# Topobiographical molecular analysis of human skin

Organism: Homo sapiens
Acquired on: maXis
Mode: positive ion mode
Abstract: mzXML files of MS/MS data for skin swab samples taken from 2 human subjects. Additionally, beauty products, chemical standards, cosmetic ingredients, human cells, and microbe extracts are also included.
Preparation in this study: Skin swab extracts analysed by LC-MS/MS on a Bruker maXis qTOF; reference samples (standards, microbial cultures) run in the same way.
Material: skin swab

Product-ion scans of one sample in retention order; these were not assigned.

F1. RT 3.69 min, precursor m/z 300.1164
质荷比, 相对强度
300.1148, 100
271.0706, 32
257.2471, 51
247.0816, 27
239.2357, 47
227.1408, 33
211.0589, 33
157.0094, 29
151.0435, 29
139.1109, 27

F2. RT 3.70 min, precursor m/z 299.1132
质荷比, 相对强度
299.1105, 100
276.2589, 7
275.2565, 15
271.0726, 5
258.2515, 7
257.2473, 25
239.2354, 7
237.0876, 7
215.1006, 5
211.0554, 6

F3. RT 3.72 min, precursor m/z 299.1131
质荷比, 相对强度
299.1094, 100
297.1477, 9
275.2583, 5
263.2158, 4
258.2485, 6
257.2470, 16
239.0971, 5
237.0901, 8
211.0625, 9
156.0942, 3

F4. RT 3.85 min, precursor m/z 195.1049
质荷比, 相对强度
177.0853, 12
175.1492, 8
161.0613, 9
137.0372, 8
135.1150, 18
133.0986, 8
125.0353, 7
123.0815, 6
123.0425, 41
105.0340, 100

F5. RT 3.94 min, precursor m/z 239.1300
质荷比, 相对强度
237.1137, 7
225.1080, 3
219.1501, 6
213.9272, 3
164.0769, 20
163.0755, 100
163.0350, 3
135.0779, 3
106.0365, 6
105.0335, 44

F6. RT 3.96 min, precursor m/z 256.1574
质荷比, 相对强度
219.2063, 5
171.1350, 5
164.0809, 13
163.0752, 100
149.1353, 9
136.0840, 5
121.1008, 7
117.0916, 10
105.0345, 15
95.0862, 5

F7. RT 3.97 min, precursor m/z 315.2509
质荷比, 相对强度
272.9222, 9
270.1996, 9
257.2664, 11
213.2026, 16
212.1995, 100
177.0899, 9
155.0700, 9
150.9288, 10
149.0614, 15
105.0306, 9

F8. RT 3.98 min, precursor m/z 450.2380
质荷比, 相对强度
450.2348, 7
447.2496, 5
435.2165, 7
434.2106, 23
433.2077, 100
155.0692, 13
127.0771, 7
121.0257, 4
111.0446, 5
102.0590, 4

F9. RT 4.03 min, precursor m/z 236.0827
质荷比, 相对强度
236.0804, 16
218.1559, 3
163.0755, 100
155.0694, 3
123.0397, 5
117.0903, 13
109.1019, 5
105.0334, 25

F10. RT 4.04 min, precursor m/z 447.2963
质荷比, 相对强度
447.2961, 9
445.2772, 4
434.2098, 13
433.2060, 100
431.1994, 3
227.1255, 3
155.0694, 19
111.0424, 6

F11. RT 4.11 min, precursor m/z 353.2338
质荷比, 相对强度
353.2291, 100
351.2110, 17
333.2000, 5
293.2130, 5
277.1129, 5
179.1463, 5
145.0854, 5
125.0946, 5
121.0322, 4
105.0369, 7

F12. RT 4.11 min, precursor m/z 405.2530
质荷比, 相对强度
389.2338, 14
388.2400, 30
387.2385, 100
370.2244, 12
369.2248, 12
245.1386, 30
227.1265, 14
217.1434, 14
171.0972, 11
125.0954, 11

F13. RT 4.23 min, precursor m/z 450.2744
质荷比, 相对强度
433.2109, 16
416.2362, 27
415.2344, 47
397.2224, 32
245.1398, 100
228.1324, 23
227.1257, 42
189.0510, 17
171.0992, 18
139.0501, 15

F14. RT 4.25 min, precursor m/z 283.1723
质荷比, 相对强度
265.1255, 6
251.0414, 7
240.2353, 8
208.7824, 6
190.1309, 14
189.1285, 39
165.1618, 12
108.0520, 10
107.0488, 100
103.0759, 6

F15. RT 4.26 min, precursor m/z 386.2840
质荷比, 相对强度
386.2816, 100
384.2498, 9
310.0127, 7
277.2253, 7
236.1640, 8
221.8565, 8
182.0908, 14
175.1243, 7
120.0763, 9
107.0834, 8

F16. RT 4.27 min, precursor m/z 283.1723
质荷比, 相对强度
283.1682, 14
189.1276, 29
162.1354, 4
147.0781, 6
133.0642, 11
121.0641, 5
109.0561, 7
108.0524, 10
107.0490, 100
103.0748, 5

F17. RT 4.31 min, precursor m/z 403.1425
质荷比, 相对强度
403.1375, 100
401.2355, 6
401.1902, 5
385.2234, 10
373.0875, 5
331.0680, 5
327.0863, 7
284.0702, 5
279.1221, 5
278.1230, 7

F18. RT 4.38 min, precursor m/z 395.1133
质荷比, 相对强度
395.1102, 100
393.2355, 12
380.0827, 5
366.0597, 5
313.1680, 8
293.2098, 5
251.0827, 5
227.0933, 5
121.0651, 5
105.0684, 5

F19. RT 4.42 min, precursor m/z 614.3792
质荷比, 相对强度
435.2886, 15
299.1942, 15
274.2476, 22
273.2406, 22
256.2344, 18
255.2318, 100
219.2098, 15
177.1115, 23
163.0573, 28
124.0820, 16

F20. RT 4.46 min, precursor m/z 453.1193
质荷比, 相对强度
453.1160, 100
451.3245, 12
451.2634, 31
451.2231, 25
439.0949, 15
311.1831, 10
234.1215, 10
204.1034, 12
146.0881, 10
113.0683, 11

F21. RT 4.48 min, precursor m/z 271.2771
质荷比, 相对强度
271.2737, 78
254.2470, 16
241.2377, 15
240.2314, 100
229.2131, 5
172.9866, 5
151.1158, 5
144.0765, 7
139.1063, 5
129.8350, 5

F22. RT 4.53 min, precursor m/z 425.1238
质荷比, 相对强度
425.1203, 100
423.1044, 4
410.0981, 6
395.0800, 4
301.1680, 5
297.1721, 4
275.2659, 4
275.1282, 7
240.2327, 5
221.1169, 5

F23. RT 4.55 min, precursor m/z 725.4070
质荷比, 相对强度
365.2731, 43
343.2909, 10
324.2682, 24
323.2687, 100
321.2053, 13
307.2697, 10
305.8160, 10
262.2139, 29
240.2331, 32
124.0650, 9

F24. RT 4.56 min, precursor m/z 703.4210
质荷比, 相对强度
533.4109, 9
366.2881, 10
365.2769, 50
303.3005, 11
303.1844, 11
302.2874, 18
301.2851, 75
241.2382, 26
240.2321, 100
193.0880, 10

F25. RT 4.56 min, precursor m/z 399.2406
质荷比, 相对强度
373.0825, 100
342.0683, 66
328.0572, 66
310.0492, 68
299.0532, 72
295.0628, 74
287.0607, 68
272.0704, 83
163.0404, 70
161.0966, 70

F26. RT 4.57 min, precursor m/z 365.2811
质荷比, 相对强度
365.2775, 100
321.2881, 3
308.2773, 3
307.2719, 12
263.2178, 3
262.2138, 24
241.2347, 3
240.2325, 8
157.1200, 3
126.0520, 8

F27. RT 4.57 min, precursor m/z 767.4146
质荷比, 相对强度
533.6671, 8
425.1227, 11
366.2762, 31
365.2777, 100
365.1351, 17
307.2683, 14
269.1257, 8
241.2398, 9
240.2318, 35
126.0514, 10

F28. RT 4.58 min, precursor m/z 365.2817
质荷比, 相对强度
365.2777, 100
349.2145, 19
307.2727, 36
286.1344, 10
262.2159, 27
259.1098, 9
240.2291, 11
165.0623, 14
156.0752, 12
126.0520, 12

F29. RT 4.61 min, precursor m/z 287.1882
质荷比, 相对强度
285.2852, 49
279.1520, 17
272.2570, 100
254.2479, 56
240.2341, 41
226.2520, 26
224.2407, 22
216.2015, 22
107.0864, 19
106.0856, 26

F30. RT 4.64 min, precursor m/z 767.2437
质荷比, 相对强度
427.1203, 8
426.1233, 25
425.1183, 90
395.0717, 27
367.1017, 9
366.1017, 22
365.2129, 10
365.1385, 29
365.0976, 100
155.0849, 6

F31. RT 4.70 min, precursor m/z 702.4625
质荷比, 相对强度
702.4533, 5
317.2867, 32
316.2839, 100
298.2740, 16
288.2839, 7
281.2652, 10
280.2644, 19
263.2478, 5
251.2653, 5
250.2509, 9

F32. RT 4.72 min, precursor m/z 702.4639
质荷比, 相对强度
338.9646, 13
317.2856, 15
316.2836, 100
299.2819, 14
298.2720, 34
281.2659, 17
280.2646, 34
250.2522, 12
163.0861, 11
112.0762, 17

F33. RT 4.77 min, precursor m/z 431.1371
质荷比, 相对强度
431.1338, 100
401.0849, 9
385.0559, 7
357.0597, 9
345.0605, 7
341.0605, 11
329.0701, 8
325.0317, 6
287.0523, 9
272.0685, 8

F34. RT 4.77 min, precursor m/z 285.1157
质荷比, 相对强度
266.2434, 13
255.0516, 10
243.2263, 12
240.2296, 11
204.0437, 13
149.1024, 11
145.0039, 10
135.1139, 13
135.0435, 100
101.0611, 10

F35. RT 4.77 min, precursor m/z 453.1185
质荷比, 相对强度
453.1151, 100
451.2271, 23
440.1078, 38
438.0984, 25
425.0765, 41
424.8326, 19
350.2353, 19
221.0961, 18
218.0734, 20
179.1170, 20

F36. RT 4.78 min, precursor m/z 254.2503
质荷比, 相对强度
254.2467, 100
224.2394, 17
194.1113, 11
193.1016, 11
185.0835, 11
163.0748, 20
158.1001, 11
155.1813, 10
151.9784, 14
110.1029, 12

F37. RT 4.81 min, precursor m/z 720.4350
质荷比, 相对强度
455.1250, 10
435.1624, 10
434.1514, 12
433.1486, 75
417.1217, 10
404.1019, 15
403.1016, 39
289.2899, 34
288.2891, 100
271.2823, 8

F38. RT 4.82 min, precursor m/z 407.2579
质荷比, 相对强度
407.2519, 100
405.2602, 6
390.2411, 6
389.2404, 44
314.1219, 6
169.1097, 6
153.0956, 5
121.0413, 19
111.0814, 6
95.0261, 5

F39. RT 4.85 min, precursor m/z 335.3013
质荷比, 相对强度
335.2970, 26
333.2007, 10
317.2903, 11
316.2850, 100
299.2781, 14
298.2731, 30
281.2441, 13
275.1768, 8
269.2463, 9
249.1582, 8

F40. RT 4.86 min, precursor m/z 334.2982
质荷比, 相对强度
334.2947, 100
332.3168, 94
319.2023, 16
316.2873, 65
298.2733, 10
176.9885, 10
155.1022, 9
150.0667, 13
149.0597, 15
98.9843, 12

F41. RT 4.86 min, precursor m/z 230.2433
质荷比, 相对强度
230.2472, 100
228.2702, 25
212.2390, 7
210.1608, 4
209.1101, 4
178.0543, 4
149.0639, 3
140.1141, 4

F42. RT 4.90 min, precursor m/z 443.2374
质荷比, 相对强度
443.2327, 100
441.2335, 7
413.1885, 8
400.1759, 37
399.1675, 55
371.1454, 9
369.1215, 7
356.1044, 8
355.1078, 14
177.0396, 7

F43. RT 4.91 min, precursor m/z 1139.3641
质荷比, 相对强度
768.2357, 31
767.2291, 60
397.1159, 6
396.1126, 31
395.1090, 100
382.0907, 6
381.0898, 14
380.0852, 18
366.0673, 12
365.0638, 28

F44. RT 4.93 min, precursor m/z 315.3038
质荷比, 相对强度
315.2998, 100
299.2759, 9
298.2740, 25
280.2610, 17
265.1806, 4
255.2498, 22
254.2468, 96
251.1959, 5
209.0497, 4
149.0597, 16

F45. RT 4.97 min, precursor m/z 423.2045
质荷比, 相对强度
421.2714, 100
408.2863, 88
407.2973, 91
331.1696, 71
313.2018, 68
283.0924, 71
215.1695, 76
175.1298, 85
157.1206, 100
109.0624, 68

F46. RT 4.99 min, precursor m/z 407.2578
质荷比, 相对强度
407.2527, 100
390.2427, 8
389.2458, 17
234.1245, 6
157.1246, 10
155.0428, 6
121.0400, 12
111.0437, 6
109.0270, 6
99.0803, 6

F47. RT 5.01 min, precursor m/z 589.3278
质荷比, 相对强度
571.3098, 60
553.3015, 52
416.2363, 21
415.2298, 38
402.2222, 30
401.2168, 100
397.2211, 25
383.2076, 38
227.1273, 60
213.1132, 27

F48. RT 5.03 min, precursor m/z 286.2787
质荷比, 相对强度
269.2650, 24
268.2637, 100
268.1935, 4
251.2349, 4
250.2501, 19
239.2536, 4
238.2533, 15
107.0864, 4
103.0757, 5

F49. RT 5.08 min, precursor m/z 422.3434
质荷比, 相对强度
422.3401, 100
412.2361, 8
386.3691, 10
386.2630, 8
373.3071, 8
307.1767, 10
251.1422, 8
211.0666, 8
209.0553, 9
187.1312, 8

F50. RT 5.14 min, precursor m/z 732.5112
质荷比, 相对强度
732.5026, 3
437.1897, 3
320.3023, 3
319.3042, 20
318.3004, 100
316.3209, 14
300.2899, 6
282.2802, 7

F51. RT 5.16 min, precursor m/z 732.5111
质荷比, 相对强度
732.5094, 5
437.1911, 7
415.2090, 4
320.3025, 4
319.3038, 26
318.2999, 100
317.3261, 8
316.3192, 36
300.2928, 4
270.2802, 3

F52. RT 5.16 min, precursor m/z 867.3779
质荷比, 相对强度
787.5176, 5
456.1541, 8
455.1710, 11
454.3499, 17
454.2845, 5
454.1684, 35
453.1660, 100
437.1905, 6
408.3410, 6
371.3226, 6

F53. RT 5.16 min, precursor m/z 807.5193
质荷比, 相对强度
437.1925, 25
415.2127, 12
395.3079, 10
394.3067, 19
393.3090, 100
393.2208, 10
336.3047, 9
335.3076, 12
290.2483, 10
268.2586, 10

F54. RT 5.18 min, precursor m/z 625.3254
质荷比, 相对强度
625.3184, 100
623.2806, 6
435.3210, 6
335.2371, 7
329.2108, 6
315.2466, 6
230.1409, 6
228.1324, 6
227.1255, 8
145.1187, 6

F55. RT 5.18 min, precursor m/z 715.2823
质荷比, 相对强度
438.2045, 17
437.1923, 12
327.1523, 11
296.1237, 12
203.1045, 26
177.0540, 100
145.0304, 14
137.0574, 22
117.0330, 17
91.0527, 10

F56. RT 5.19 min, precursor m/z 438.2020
质荷比, 相对强度
438.1995, 100
436.2910, 30
435.2855, 36
348.7445, 19
241.0522, 22
235.2420, 17
182.0610, 18
168.0202, 18
123.0460, 20
121.0410, 26

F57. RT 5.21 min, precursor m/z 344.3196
质荷比, 相对强度
327.3102, 16
326.3041, 23
309.3004, 36
308.2964, 100
279.2870, 16
278.2820, 26
276.2710, 13
240.2316, 16
163.0754, 14
105.0329, 15

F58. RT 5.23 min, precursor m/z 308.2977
质荷比, 相对强度
308.2958, 100
280.3125, 5
278.2795, 7
237.1091, 4
175.0770, 5
161.0991, 6
156.9971, 5
122.0712, 5
121.1006, 6
107.0731, 4

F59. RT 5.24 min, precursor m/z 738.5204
质荷比, 相对强度
345.3197, 52
344.3143, 100
327.3076, 12
326.3085, 19
309.2907, 15
308.2936, 37
306.2837, 8
278.2852, 9
276.2698, 8
223.0753, 8

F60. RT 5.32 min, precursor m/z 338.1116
质荷比, 相对强度
338.1073, 100
336.2184, 11
335.2173, 13
288.1555, 11
223.1078, 14
217.1248, 11
208.1164, 11
198.1541, 12
147.9950, 11
125.1012, 11

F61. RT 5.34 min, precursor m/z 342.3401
质荷比, 相对强度
342.3365, 100
340.1160, 4
285.0343, 4
283.0260, 9
267.0165, 5
265.0183, 7
163.0777, 5
149.0583, 8
106.0411, 3
105.0337, 8

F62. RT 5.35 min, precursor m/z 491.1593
质荷比, 相对强度
476.1098, 5
475.1046, 19
389.0904, 4
371.0809, 6
345.0579, 4
335.0983, 11
334.0961, 100
267.0532, 6
149.0596, 17
105.0334, 13

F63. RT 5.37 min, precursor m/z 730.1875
质荷比, 相对强度
435.0803, 31
434.0736, 100
417.0715, 23
416.0628, 62
387.1035, 11
337.0993, 17
327.0573, 12
309.0611, 10
178.9990, 18
149.0581, 21

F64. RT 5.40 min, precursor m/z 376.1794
质荷比, 相对强度
374.2218, 9
373.3126, 17
365.1927, 5
315.2032, 5
255.2268, 10
217.1993, 5
208.0619, 6
150.0615, 28
149.0595, 100
105.0319, 20

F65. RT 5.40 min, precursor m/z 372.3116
质荷比, 相对强度
372.3114, 100
350.7340, 5
313.2358, 9
273.1568, 5
268.2655, 18
243.1504, 5
205.1214, 8
184.1137, 5
149.0583, 7
105.0327, 6

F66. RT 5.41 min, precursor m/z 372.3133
质荷比, 相对强度
372.3098, 100
370.2607, 9
314.2468, 13
313.2353, 20
270.2739, 8
268.2620, 16
189.1131, 8
149.0615, 11
144.0980, 7
135.1162, 8

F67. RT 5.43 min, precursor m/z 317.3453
质荷比, 相对强度
315.1749, 23
281.2445, 21
253.2491, 14
161.1330, 17
161.0942, 20
150.0661, 13
149.0597, 100
147.1160, 12
106.0385, 12
105.0315, 34

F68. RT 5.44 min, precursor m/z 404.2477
质荷比, 相对强度
402.3420, 7
371.2385, 10
285.1463, 6
238.1535, 12
237.1477, 75
192.1098, 12
191.1069, 100
173.0955, 14
135.0797, 22
107.0484, 16

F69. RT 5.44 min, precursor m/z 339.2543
质荷比, 相对强度
337.2314, 12
337.1047, 100
280.2625, 7
265.1231, 6
247.1227, 7
237.2223, 6
212.0904, 6
153.0686, 5
151.1193, 5
145.1093, 5

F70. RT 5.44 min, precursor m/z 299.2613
质荷比, 相对强度
284.2940, 100
276.1555, 10
275.2460, 12
263.2360, 10
258.2494, 10
257.2471, 20
229.1108, 13
179.1782, 11
137.1332, 13
95.0858, 12

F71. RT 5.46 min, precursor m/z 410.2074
质荷比, 相对强度
407.1715, 70
393.2662, 100
376.2362, 73
344.2558, 73
271.1024, 65
222.1261, 70
131.0794, 68
117.0744, 92
110.0612, 68
91.0585, 68

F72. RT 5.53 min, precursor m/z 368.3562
质荷比, 相对强度
368.3532, 100
366.2639, 12
366.1491, 12
348.2465, 7
268.2619, 13
240.0818, 7
211.1621, 7
158.0777, 7
149.1535, 8
149.1292, 11

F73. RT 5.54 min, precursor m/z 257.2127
质荷比, 相对强度
257.2102, 90
200.2015, 51
133.1023, 58
123.1153, 61
121.0991, 61
119.0847, 100
112.1274, 46
109.1027, 59
103.0788, 88
95.0862, 66

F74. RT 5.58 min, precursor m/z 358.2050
质荷比, 相对强度
192.1097, 15
191.1070, 100
163.0749, 12
161.0953, 14
147.0755, 8
135.0803, 8
130.0492, 13
129.0663, 6
107.0504, 6
105.0359, 9

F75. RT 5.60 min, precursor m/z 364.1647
质荷比, 相对强度
342.1931, 62
309.2395, 100
203.1784, 65
199.1658, 76
193.0573, 59
182.1604, 62
161.1267, 59
135.1185, 65
131.0566, 65
107.0843, 62

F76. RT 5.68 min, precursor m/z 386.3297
质荷比, 相对强度
386.3253, 100
339.2173, 6
327.2498, 9
277.2255, 6
261.1363, 6
226.2042, 5
212.0385, 6
209.1878, 6
207.2141, 6
115.0856, 9

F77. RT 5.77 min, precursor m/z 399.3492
质荷比, 相对强度
298.3015, 4
297.2979, 24
296.2944, 100

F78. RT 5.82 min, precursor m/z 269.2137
质荷比, 相对强度
251.2014, 7
229.2113, 5
224.2086, 24
223.2061, 100
205.1967, 5
183.1377, 13
141.1259, 13
123.1177, 9
111.0800, 6
107.0882, 9

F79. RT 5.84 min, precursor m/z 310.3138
质荷比, 相对强度
310.3105, 100
280.3021, 12
277.2160, 14
251.2370, 7
251.1299, 9
244.0847, 8
211.0149, 12
181.1557, 8
179.0648, 19
151.0958, 12

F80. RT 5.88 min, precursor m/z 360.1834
质荷比, 相对强度
358.2663, 6
357.2614, 3
246.1171, 4
164.0774, 22
163.0757, 100
106.0359, 5
105.0335, 34

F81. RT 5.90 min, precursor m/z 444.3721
质荷比, 相对强度
444.3666, 100
424.3273, 6
337.1223, 12
303.1482, 6
285.1935, 6
214.9201, 6
193.0963, 7
169.0220, 6
161.1294, 6
109.0665, 7

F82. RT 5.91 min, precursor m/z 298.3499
质荷比, 相对强度
298.3462, 100
283.2177, 6
281.1954, 5
258.2439, 7
257.2482, 27
239.2304, 12
213.1110, 6
189.1658, 5
149.1372, 6
97.0740, 5

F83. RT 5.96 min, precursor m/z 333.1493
质荷比, 相对强度
333.1458, 100
313.3271, 6
255.2107, 5
253.2088, 7
163.1154, 4
149.0600, 7
147.1185, 5
136.1142, 4
127.0816, 4
91.0567, 4

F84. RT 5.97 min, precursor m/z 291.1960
质荷比, 相对强度
291.1925, 100
273.1852, 6
271.2302, 6
192.0919, 8
180.1910, 6
179.1144, 6
171.1377, 7
135.1129, 7
109.0987, 7
98.0992, 6

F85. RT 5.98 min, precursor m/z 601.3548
质荷比, 相对强度
598.4393, 6
335.1581, 4
334.1490, 27
333.1462, 100
331.1777, 4
293.2119, 7
292.1961, 10
291.1919, 41
135.0429, 6
125.0924, 4

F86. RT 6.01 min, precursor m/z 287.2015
质荷比, 相对强度
285.2762, 28
285.1774, 38
285.1127, 58
271.2273, 100
253.2206, 25
179.1826, 40
177.0582, 29
135.0429, 99
109.1014, 40
95.0824, 35

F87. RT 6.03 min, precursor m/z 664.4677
质荷比, 相对强度
664.4622, 100
648.4379, 10
647.4382, 12
397.2395, 5
367.1381, 6
366.1404, 15
365.1364, 61
358.2092, 5
233.1784, 5
147.0774, 6

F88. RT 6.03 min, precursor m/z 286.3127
质荷比, 相对强度
286.3120, 19
284.3308, 100
271.2259, 7
197.1871, 3
135.0443, 5
95.0862, 7

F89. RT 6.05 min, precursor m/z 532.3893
质荷比, 相对强度
532.3892, 38
530.3522, 12
529.3392, 8
515.3576, 19
363.1307, 15
362.1266, 100
321.1732, 7
178.9990, 7
177.1160, 12
105.0330, 16

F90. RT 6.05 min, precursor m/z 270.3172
质荷比, 相对强度
270.3150, 100
255.2295, 6
234.1336, 6
224.2053, 8
223.2039, 32
217.1965, 6
183.1359, 7
141.1279, 10
139.1151, 7
135.1201, 6

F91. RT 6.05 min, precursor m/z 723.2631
质荷比, 相对强度
721.4725, 21
721.3793, 9
704.4312, 8
427.1042, 8
383.1096, 18
382.1109, 34
381.1101, 100
366.1379, 15
365.1331, 10
284.3353, 8

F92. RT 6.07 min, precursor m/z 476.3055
质荷比, 相对强度
326.1643, 10
323.1578, 13
310.2052, 12
309.2062, 22
253.1395, 10
192.1089, 10
191.1071, 100
173.0941, 13
135.0797, 23
107.0473, 13

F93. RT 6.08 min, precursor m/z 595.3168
质荷比, 相对强度
593.3235, 16
577.3038, 15
402.2227, 28
401.2162, 61
378.1989, 25
377.1943, 59
273.1700, 59
178.0940, 21
177.0904, 100
105.0332, 18

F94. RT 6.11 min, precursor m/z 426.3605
质荷比, 相对强度
426.3569, 100
367.2859, 11
366.1280, 8
322.3149, 9
281.1053, 6
259.2410, 6
248.1738, 6
140.1118, 6
110.1030, 6
105.0362, 6

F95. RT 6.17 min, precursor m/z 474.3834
质荷比, 相对强度
474.3791, 100
472.3189, 6
457.3767, 6
456.3703, 6
411.1701, 10
397.2878, 4
393.1629, 6
277.1423, 5
236.1483, 17
227.2016, 10

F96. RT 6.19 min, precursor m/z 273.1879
质荷比, 相对强度
273.1852, 100
256.1785, 10
255.1746, 30
235.2041, 14
225.1258, 18
217.1942, 8
197.1332, 13
169.1031, 8
121.1003, 7
109.0993, 12

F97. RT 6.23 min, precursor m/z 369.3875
质荷比, 相对强度
369.3843, 100
367.2405, 1
351.2668, 1
326.3322, 1
325.3276, 3
324.3262, 15
268.2638, 1
161.1369, 1
125.0590, 1
97.0877, 1

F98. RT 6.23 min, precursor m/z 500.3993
质荷比, 相对强度
500.3948, 100
498.3466, 7
482.3845, 10
277.1425, 7
259.1689, 9
251.0864, 9
236.1474, 12
233.1186, 8
213.0412, 6
125.0968, 8

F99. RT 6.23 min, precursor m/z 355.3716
质荷比, 相对强度
355.3687, 100
353.3496, 16
353.2660, 13
353.2095, 13
338.4046, 9
338.3448, 11
330.1859, 11
325.3296, 21
324.3267, 26
311.1750, 10

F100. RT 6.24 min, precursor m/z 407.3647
质荷比, 相对强度
407.3611, 100
348.3240, 12
347.3053, 25
346.3102, 50
345.2156, 9
334.7244, 9
331.2126, 9
287.2013, 9
239.1503, 12
105.0715, 9

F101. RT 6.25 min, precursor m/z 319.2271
质荷比, 相对强度
319.2241, 100
317.2047, 11
302.2453, 7
299.0626, 7
153.0194, 10
151.0966, 21
147.0099, 6
133.0879, 11
125.1346, 6
123.1168, 7

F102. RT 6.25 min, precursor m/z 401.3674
质荷比, 相对强度
321.2969, 8
320.2888, 18
319.2851, 100
257.2463, 24
213.2215, 9
201.1828, 9
183.1703, 18
152.0974, 9
151.0959, 87
133.0864, 24

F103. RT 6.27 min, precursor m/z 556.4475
质荷比, 相对强度
556.4414, 100
540.4136, 34
539.4194, 50
523.3691, 14
371.2289, 23
369.2236, 12
177.1143, 18
135.1109, 12
133.0884, 12
125.0946, 12

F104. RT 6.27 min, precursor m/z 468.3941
质荷比, 相对强度
468.3905, 36
453.3609, 12
452.3658, 41
451.3625, 100
391.2095, 10
316.1796, 8
284.1879, 10
283.1762, 38
177.1122, 10
141.1127, 9

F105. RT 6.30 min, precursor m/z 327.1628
质荷比, 相对强度
285.2787, 8
235.2064, 6
162.0998, 6
161.0957, 100
146.0710, 6
135.1138, 4
135.0439, 8
118.0783, 11
117.0679, 5
105.0683, 12

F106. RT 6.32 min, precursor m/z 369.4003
质荷比, 相对强度
367.1888, 4
327.2022, 6
325.3271, 31
324.3258, 100
324.2411, 5
303.2657, 4
127.1128, 6
101.0931, 4
97.1022, 5
93.0691, 4

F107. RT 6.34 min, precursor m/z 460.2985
质荷比, 相对强度
380.3363, 9
373.6607, 6
364.3132, 21
363.3105, 100
352.2549, 6
315.1807, 7
233.1642, 6
195.1206, 13
177.1113, 8
119.0882, 6

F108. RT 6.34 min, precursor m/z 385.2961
质荷比, 相对强度
385.2919, 100
383.4059, 7
383.2525, 5
382.4026, 6
325.3310, 17
324.3242, 64
239.1862, 6
188.1230, 6
163.0708, 7
115.0855, 5

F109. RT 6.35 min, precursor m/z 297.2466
质荷比, 相对强度
297.2435, 22
279.2310, 26
257.2455, 35
251.2357, 88
183.1384, 100
169.1591, 30
141.1270, 18
139.1110, 18
135.1172, 21
123.1193, 20

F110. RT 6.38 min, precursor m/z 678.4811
质荷比, 相对强度
678.4788, 100
662.4733, 14
661.4468, 25
659.6641, 11
375.1879, 11
365.1348, 16
275.1206, 10
255.1596, 12
167.1068, 11
146.1097, 12

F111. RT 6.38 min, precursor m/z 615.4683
质荷比, 相对强度
613.3951, 21
445.3087, 10
320.2281, 40
319.2231, 100
283.2646, 15
279.1618, 9
188.1017, 9
177.1110, 17
168.1080, 9
102.0649, 10

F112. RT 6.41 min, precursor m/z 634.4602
质荷比, 相对强度
634.4513, 100
618.4252, 17
617.4268, 33
337.2334, 19
337.1053, 13
335.2562, 13
334.2332, 14
321.2345, 11
320.2256, 11
319.2231, 30

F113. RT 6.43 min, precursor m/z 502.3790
质荷比, 相对强度
502.3719, 14
487.3503, 9
486.3552, 10
485.3474, 29
425.3684, 8
424.3649, 24
408.3401, 25
407.3371, 100
359.2061, 18
257.2426, 9

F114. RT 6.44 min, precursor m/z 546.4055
质荷比, 相对强度
546.3992, 83
530.3760, 45
529.3736, 100
413.2656, 12
404.2384, 12
403.2308, 32
343.2284, 16
335.2602, 12
177.1154, 19
133.0863, 17

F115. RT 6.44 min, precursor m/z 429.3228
质荷比, 相对强度
429.3181, 100
427.3786, 6
413.3066, 5
325.3284, 8
325.2146, 4
324.3246, 10
311.2928, 13
229.1349, 5
175.1111, 6
123.0814, 4

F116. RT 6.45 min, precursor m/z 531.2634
质荷比, 相对强度
531.2559, 100
529.3459, 38
528.2424, 7
413.2621, 7
403.2377, 7
371.2472, 8
291.2281, 9
161.0953, 9
142.9375, 7
133.0839, 9

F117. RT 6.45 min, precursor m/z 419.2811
质荷比, 相对强度
419.2769, 100
417.3032, 3
381.2806, 3
353.1995, 4
343.2384, 3
239.1471, 4
163.0750, 16
136.0786, 3
133.0833, 4
109.1121, 3

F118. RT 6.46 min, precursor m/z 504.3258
质荷比, 相对强度
502.3766, 19
486.3514, 11
485.3478, 33
425.3655, 11
424.3629, 38
408.3395, 26
407.3362, 100
359.2072, 24
177.1119, 14
133.0844, 14
